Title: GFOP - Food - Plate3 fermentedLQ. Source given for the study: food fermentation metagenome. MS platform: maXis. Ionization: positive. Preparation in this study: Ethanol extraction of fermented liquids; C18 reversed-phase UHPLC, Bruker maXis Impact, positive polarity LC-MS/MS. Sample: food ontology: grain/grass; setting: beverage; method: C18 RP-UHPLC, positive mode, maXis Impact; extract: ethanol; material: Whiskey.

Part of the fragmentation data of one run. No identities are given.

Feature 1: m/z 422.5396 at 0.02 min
[Mz 56.9653 Int 20; Mz 131.0021 Int 100; Mz 149.0121 Int 76; Mz 167.0242 Int 43; Mz 393.9732 Int 19; Mz 413.9826 Int 17]

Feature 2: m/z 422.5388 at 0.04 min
[Mz 131.0015 Int 92; Mz 149.0126 Int 100; Mz 167.0229 Int 30; Mz 276.4867 Int 16; Mz 297.4909 Int 32; Mz 307.4904 Int 24; Mz 308.4891 Int 18; Mz 317.4961 Int 17; Mz 318.4958 Int 14; Mz 327.5008 Int 14; Mz 328.4922 Int 27; Mz 376.5182 Int 13]

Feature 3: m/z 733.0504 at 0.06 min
[Mz 131.0009 Int 21; Mz 149.0118 Int 39; Mz 151.0072 Int 4; Mz 167.0232 Int 21; Mz 377.0178 Int 44; Mz 386.0156 Int 12; Mz 602.0223 Int 7; Mz 621.9160 Int 4; Mz 622.0275 Int 100; Mz 623.0312 Int 10; Mz 641.0007 Int 6; Mz 644.0121 Int 50; Mz 645.0153 Int 7; Mz 697.9951 Int 6]

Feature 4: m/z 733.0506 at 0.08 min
[Mz 115.0375 Int 7; Mz 131.0011 Int 26; Mz 149.0135 Int 27; Mz 167.0248 Int 11; Mz 349.0040 Int 4; Mz 377.0168 Int 50; Mz 602.0237 Int 11; Mz 622.0284 Int 100; Mz 623.0316 Int 15; Mz 644.0106 Int 64; Mz 645.0145 Int 7]

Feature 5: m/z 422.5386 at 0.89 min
[Mz 131.0002 Int 100; Mz 149.0123 Int 69; Mz 167.0214 Int 67; Mz 297.4888 Int 45; Mz 306.4972 Int 37; Mz 307.4921 Int 46; Mz 328.4958 Int 22]

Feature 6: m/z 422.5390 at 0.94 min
[Mz 131.0007 Int 91; Mz 149.0100 Int 100; Mz 167.0253 Int 39; Mz 393.9713 Int 22]

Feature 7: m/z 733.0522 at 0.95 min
[Mz 115.0335 Int 12; Mz 131.0008 Int 44; Mz 149.0142 Int 36; Mz 150.0162 Int 10; Mz 167.0234 Int 13; Mz 377.0146 Int 44; Mz 386.0206 Int 9; Mz 602.0210 Int 19; Mz 622.0284 Int 100; Mz 623.0314 Int 13; Mz 644.0089 Int 98]

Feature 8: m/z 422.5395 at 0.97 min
[Mz 131.0004 Int 100; Mz 149.0119 Int 97; Mz 167.0225 Int 71; Mz 413.9680 Int 26]

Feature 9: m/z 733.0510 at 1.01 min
[Mz 131.0008 Int 25; Mz 149.0097 Int 14; Mz 167.0229 Int 11; Mz 377.0149 Int 39; Mz 386.0266 Int 8; Mz 602.0195 Int 11; Mz 622.0290 Int 100; Mz 623.0397 Int 10; Mz 644.0042 Int 43]

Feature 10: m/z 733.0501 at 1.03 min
[Mz 131.0015 Int 30; Mz 149.0111 Int 45; Mz 167.0231 Int 12; Mz 377.0149 Int 46; Mz 386.0152 Int 10; Mz 602.0250 Int 16; Mz 622.0295 Int 100; Mz 623.0378 Int 24; Mz 644.0126 Int 65]

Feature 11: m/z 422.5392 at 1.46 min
[Mz 131.0000 Int 52; Mz 149.0129 Int 100; Mz 167.0245 Int 52; Mz 393.9692 Int 15]

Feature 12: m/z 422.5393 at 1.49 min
[Mz 131.0010 Int 100; Mz 149.0116 Int 61; Mz 167.0226 Int 39; Mz 180.9960 Int 12; Mz 393.9668 Int 12]

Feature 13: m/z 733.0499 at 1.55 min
[Mz 131.0017 Int 35; Mz 149.0113 Int 26; Mz 167.0238 Int 20; Mz 377.0182 Int 36; Mz 386.0188 Int 10; Mz 602.0216 Int 22; Mz 622.0288 Int 100; Mz 623.0328 Int 16; Mz 641.0077 Int 6; Mz 641.4938 Int 5; Mz 644.0125 Int 53]

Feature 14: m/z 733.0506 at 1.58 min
[Mz 115.0387 Int 6; Mz 131.0025 Int 26; Mz 149.0108 Int 37; Mz 167.0223 Int 14; Mz 377.0180 Int 49; Mz 386.0157 Int 13; Mz 602.0223 Int 13; Mz 622.0273 Int 100; Mz 623.0353 Int 14; Mz 640.9942 Int 6; Mz 644.0071 Int 55; Mz 645.0142 Int 10]

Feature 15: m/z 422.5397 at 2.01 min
[Mz 130.9766 Int 12; Mz 131.0018 Int 41; Mz 149.0121 Int 100; Mz 167.0230 Int 45; Mz 250.9177 Int 12]

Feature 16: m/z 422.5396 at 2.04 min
[Mz 131.0006 Int 100; Mz 149.0105 Int 86; Mz 167.0235 Int 34; Mz 393.9702 Int 16]

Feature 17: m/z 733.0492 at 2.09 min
[Mz 131.0008 Int 45; Mz 149.0114 Int 31; Mz 167.0227 Int 14; Mz 377.0164 Int 59; Mz 386.0184 Int 6; Mz 397.0281 Int 8; Mz 602.0278 Int 9; Mz 622.0291 Int 100; Mz 623.0385 Int 14; Mz 644.0110 Int 49; Mz 645.0254 Int 7; Mz 698.0052 Int 6]

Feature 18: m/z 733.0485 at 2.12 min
[Mz 115.0366 Int 9; Mz 131.0014 Int 21; Mz 149.0125 Int 30; Mz 167.0216 Int 12; Mz 377.0178 Int 35; Mz 602.0229 Int 18; Mz 622.0286 Int 100; Mz 623.0285 Int 19; Mz 640.9956 Int 7; Mz 644.0081 Int 41; Mz 697.9879 Int 6]

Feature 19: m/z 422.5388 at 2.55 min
[Mz 131.0016 Int 70; Mz 149.0116 Int 100; Mz 167.0219 Int 32; Mz 377.0159 Int 13; Mz 415.9762 Int 12]

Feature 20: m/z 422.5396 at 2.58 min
[Mz 98.9765 Int 14; Mz 131.0005 Int 76; Mz 149.0119 Int 100; Mz 167.0255 Int 23; Mz 203.0238 Int 16; Mz 331.9640 Int 12; Mz 347.0663 Int 18]

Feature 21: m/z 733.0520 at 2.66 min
[Mz 130.9989 Int 30; Mz 149.0119 Int 28; Mz 167.0264 Int 12; Mz 223.0487 Int 5; Mz 377.0145 Int 43; Mz 602.0184 Int 10; Mz 622.0294 Int 100; Mz 623.0230 Int 15; Mz 641.0010 Int 6; Mz 644.0062 Int 58; Mz 645.0154 Int 9]

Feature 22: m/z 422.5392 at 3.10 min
[Mz 116.9861 Int 16; Mz 131.0020 Int 100; Mz 149.0115 Int 99; Mz 167.0215 Int 49; Mz 268.9598 Int 15]

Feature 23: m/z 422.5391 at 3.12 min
[Mz 58.9620 Int 11; Mz 98.9747 Int 12; Mz 131.0025 Int 100; Mz 149.0124 Int 67; Mz 167.0229 Int 22; Mz 272.6995 Int 12]

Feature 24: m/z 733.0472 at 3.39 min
[Mz 131.0013 Int 15; Mz 149.0112 Int 34; Mz 167.0243 Int 20; Mz 377.0142 Int 34; Mz 602.0209 Int 7; Mz 622.0313 Int 100; Mz 623.0310 Int 6; Mz 624.0339 Int 7; Mz 644.0109 Int 29]

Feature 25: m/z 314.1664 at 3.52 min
[Mz 105.0332 Int 39; Mz 131.0027 Int 7; Mz 131.1276 Int 3; Mz 147.1202 Int 4; Mz 149.0128 Int 8; Mz 149.0591 Int 100; Mz 150.0644 Int 11; Mz 157.1091 Int 3; Mz 167.0260 Int 5; Mz 173.1013 Int 3; Mz 175.0422 Int 4; Mz 201.0539 Int 3; Mz 263.0680 Int 3; Mz 265.0859 Int 3; Mz 267.1064 Int 3; Mz 293.0745 Int 3; Mz 295.0983 Int 6; Mz 308.0681 Int 4]

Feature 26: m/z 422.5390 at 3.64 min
[Mz 98.9738 Int 22; Mz 130.9983 Int 89; Mz 149.0115 Int 100; Mz 167.0214 Int 60; Mz 331.9572 Int 18; Mz 373.9612 Int 17; Mz 393.9724 Int 20]

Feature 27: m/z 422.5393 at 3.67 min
[Mz 112.9893 Int 36; Mz 131.0036 Int 82; Mz 149.0115 Int 100; Mz 167.0237 Int 58; Mz 301.0865 Int 25; Mz 319.0997 Int 72; Mz 331.9522 Int 21; Mz 393.9781 Int 35]

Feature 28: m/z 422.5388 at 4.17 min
[Mz 112.9911 Int 23; Mz 131.0017 Int 100; Mz 149.0124 Int 84; Mz 167.0206 Int 34; Mz 413.9770 Int 17]

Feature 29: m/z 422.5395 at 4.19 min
[Mz 98.9760 Int 17; Mz 131.0014 Int 95; Mz 149.0110 Int 100; Mz 167.0245 Int 60; Mz 415.9760 Int 17]

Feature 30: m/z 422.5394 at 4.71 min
[Mz 131.0011 Int 100; Mz 149.0118 Int 78; Mz 167.0233 Int 29; Mz 180.9901 Int 13; Mz 393.9520 Int 12; Mz 393.9752 Int 15; Mz 413.9823 Int 13]

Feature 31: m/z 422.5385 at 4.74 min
[Mz 98.9759 Int 13; Mz 112.9918 Int 14; Mz 131.0011 Int 66; Mz 149.0118 Int 100; Mz 167.0218 Int 59; Mz 174.0613 Int 15; Mz 205.0860 Int 14; Mz 206.0886 Int 12; Mz 331.9538 Int 12; Mz 393.9755 Int 14; Mz 415.9773 Int 13]

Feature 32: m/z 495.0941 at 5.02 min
[Mz 167.0228 Int 6; Mz 167.0714 Int 5; Mz 315.0134 Int 100; Mz 316.0190 Int 21; Mz 331.0813 Int 27; Mz 341.0301 Int 10]

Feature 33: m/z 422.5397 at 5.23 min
[Mz 112.9923 Int 17; Mz 131.0014 Int 83; Mz 149.0123 Int 100; Mz 149.0596 Int 9; Mz 167.0220 Int 16]

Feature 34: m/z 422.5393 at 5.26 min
[Mz 131.0012 Int 100; Mz 134.9948 Int 13; Mz 149.0108 Int 98; Mz 167.0228 Int 57]

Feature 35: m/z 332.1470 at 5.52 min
[Mz 105.0337 Int 22; Mz 149.0210 Int 3; Mz 149.0592 Int 100; Mz 150.0641 Int 12]

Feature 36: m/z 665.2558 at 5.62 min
[Mz 150.9994 Int 3; Mz 440.1450 Int 30; Mz 441.1509 Int 12; Mz 622.0275 Int 100; Mz 623.0303 Int 16; Mz 665.2575 Int 78]

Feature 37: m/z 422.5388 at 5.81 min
[Mz 131.0017 Int 69; Mz 149.0128 Int 100; Mz 167.0218 Int 46; Mz 289.9441 Int 11; Mz 298.0006 Int 8; Mz 331.9525 Int 9; Mz 415.9700 Int 11]

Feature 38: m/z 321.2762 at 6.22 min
[Mz 127.0706 Int 7; Mz 131.0014 Int 5; Mz 149.0117 Int 6; Mz 167.0249 Int 4; Mz 209.1516 Int 100; Mz 210.1546 Int 11; Mz 321.2749 Int 13]

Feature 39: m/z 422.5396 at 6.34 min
[Mz 98.9752 Int 15; Mz 131.0030 Int 100; Mz 134.9989 Int 9; Mz 149.0112 Int 64; Mz 153.0103 Int 9; Mz 167.0228 Int 57; Mz 331.9543 Int 12; Mz 393.9647 Int 9; Mz 413.9730 Int 10; Mz 415.9839 Int 11]

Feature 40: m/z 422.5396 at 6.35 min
[Mz 98.9766 Int 11; Mz 100.9908 Int 8; Mz 112.9926 Int 25; Mz 131.0012 Int 98; Mz 149.0123 Int 100; Mz 151.0051 Int 8; Mz 167.0230 Int 43; Mz 331.9496 Int 8; Mz 351.9552 Int 9; Mz 393.9694 Int 20; Mz 413.9724 Int 12; Mz 415.9745 Int 8]

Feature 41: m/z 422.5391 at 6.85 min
[Mz 100.9923 Int 9; Mz 112.9904 Int 16; Mz 131.0010 Int 74; Mz 149.0127 Int 100; Mz 167.0235 Int 26; Mz 180.9890 Int 8; Mz 287.9479 Int 9; Mz 413.9714 Int 8]

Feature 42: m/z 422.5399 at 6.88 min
[Mz 98.9741 Int 13; Mz 131.0014 Int 99; Mz 149.0118 Int 100; Mz 167.0219 Int 59; Mz 413.9747 Int 18]

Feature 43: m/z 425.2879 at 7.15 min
[Mz 112.9924 Int 2; Mz 131.0012 Int 11; Mz 149.0115 Int 11; Mz 166.9843 Int 1; Mz 167.0224 Int 5; Mz 287.9473 Int 1; Mz 393.9736 Int 2; Mz 413.9593 Int 1; Mz 425.2870 Int 100]

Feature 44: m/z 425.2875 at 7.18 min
[Mz 131.0021 Int 70; Mz 149.0101 Int 100; Mz 167.0240 Int 30; Mz 331.9492 Int 17; Mz 337.2049 Int 23; Mz 351.9568 Int 15; Mz 355.2019 Int 26; Mz 423.2457 Int 13; Mz 423.2744 Int 24; Mz 425.2882 Int 92]

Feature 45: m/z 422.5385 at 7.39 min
[Mz 112.9886 Int 10; Mz 131.0016 Int 67; Mz 140.0334 Int 10; Mz 149.0125 Int 100; Mz 167.0219 Int 36; Mz 297.9893 Int 8; Mz 369.1896 Int 8; Mz 393.9808 Int 8; Mz 413.9679 Int 13; Mz 415.9710 Int 13]

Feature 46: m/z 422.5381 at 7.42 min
[Mz 98.9760 Int 21; Mz 131.0005 Int 61; Mz 149.0117 Int 100; Mz 167.0221 Int 38; Mz 297.9910 Int 12; Mz 333.9553 Int 13; Mz 351.9607 Int 16; Mz 353.9539 Int 10]

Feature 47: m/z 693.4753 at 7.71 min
[Mz 693.3091 Int 2; Mz 693.3694 Int 2; Mz 693.4752 Int 100]

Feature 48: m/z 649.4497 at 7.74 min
[Mz 337.1046 Int 77; Mz 338.1088 Int 15; Mz 649.4504 Int 100]

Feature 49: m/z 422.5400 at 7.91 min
[Mz 100.9918 Int 14; Mz 131.0022 Int 100; Mz 149.0122 Int 100; Mz 167.0205 Int 50; Mz 415.9711 Int 12]

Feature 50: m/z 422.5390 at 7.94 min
[Mz 112.9909 Int 25; Mz 131.0026 Int 83; Mz 149.0117 Int 100; Mz 167.0227 Int 17; Mz 331.9502 Int 18; Mz 393.9732 Int 15; Mz 413.9768 Int 18]

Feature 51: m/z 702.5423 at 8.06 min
[Mz 89.0593 Int 14; Mz 131.0692 Int 11; Mz 133.0853 Int 100; Mz 169.0214 Int 7; Mz 177.1123 Int 40; Mz 178.1209 Int 8; Mz 221.1367 Int 19; Mz 337.1116 Int 8; Mz 415.2596 Int 8; Mz 503.3029 Int 35; Mz 504.3124 Int 14; Mz 644.0136 Int 15; Mz 702.5422 Int 19]

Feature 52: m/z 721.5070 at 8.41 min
[Mz 365.1319 Int 2; Mz 721.5089 Int 100]

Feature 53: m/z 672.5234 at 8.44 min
[Mz 89.0582 Int 35; Mz 133.0866 Int 100; Mz 177.1117 Int 55; Mz 221.1434 Int 14; Mz 309.1923 Int 15; Mz 459.2861 Int 44; Mz 672.5217 Int 20]

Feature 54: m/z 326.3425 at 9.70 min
[Mz 233.8998 Int 5; Mz 284.2915 Int 19; Mz 326.3437 Int 100]

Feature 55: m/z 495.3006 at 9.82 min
[Mz 336.8050 Int 5; Mz 495.3014 Int 100]

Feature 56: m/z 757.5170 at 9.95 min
[Mz 184.0725 Int 18; Mz 337.1024 Int 7; Mz 755.4507 Int 8; Mz 757.5176 Int 100]

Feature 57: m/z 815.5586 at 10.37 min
[Mz 184.0717 Int 49; Mz 337.1056 Int 10; Mz 338.1055 Int 4; Mz 633.5901 Int 4; Mz 815.5596 Int 100]

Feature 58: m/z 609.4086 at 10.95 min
[Mz 608.7310 Int 6; Mz 609.3392 Int 6; Mz 609.4127 Int 78; Mz 609.7449 Int 100]

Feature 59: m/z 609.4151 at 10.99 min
[Mz 606.6982 Int 5; Mz 609.4146 Int 100]

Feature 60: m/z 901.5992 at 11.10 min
[Mz 87.0405 Int 2; Mz 99.0812 Int 2; Mz 157.1230 Int 3; Mz 190.9009 Int 3; Mz 200.1215 Int 3; Mz 203.1289 Int 3; Mz 258.1639 Int 2; Mz 337.1024 Int 7; Mz 417.2493 Int 5; Mz 475.2947 Int 3; Mz 533.3375 Int 5; Mz 591.3771 Int 5; Mz 649.4136 Int 4; Mz 707.4548 Int 5; Mz 765.5093 Int 4; Mz 823.5392 Int 2; Mz 881.5892 Int 2; Mz 899.1122 Int 4; Mz 899.6160 Int 3; Mz 901.5989 Int 100]
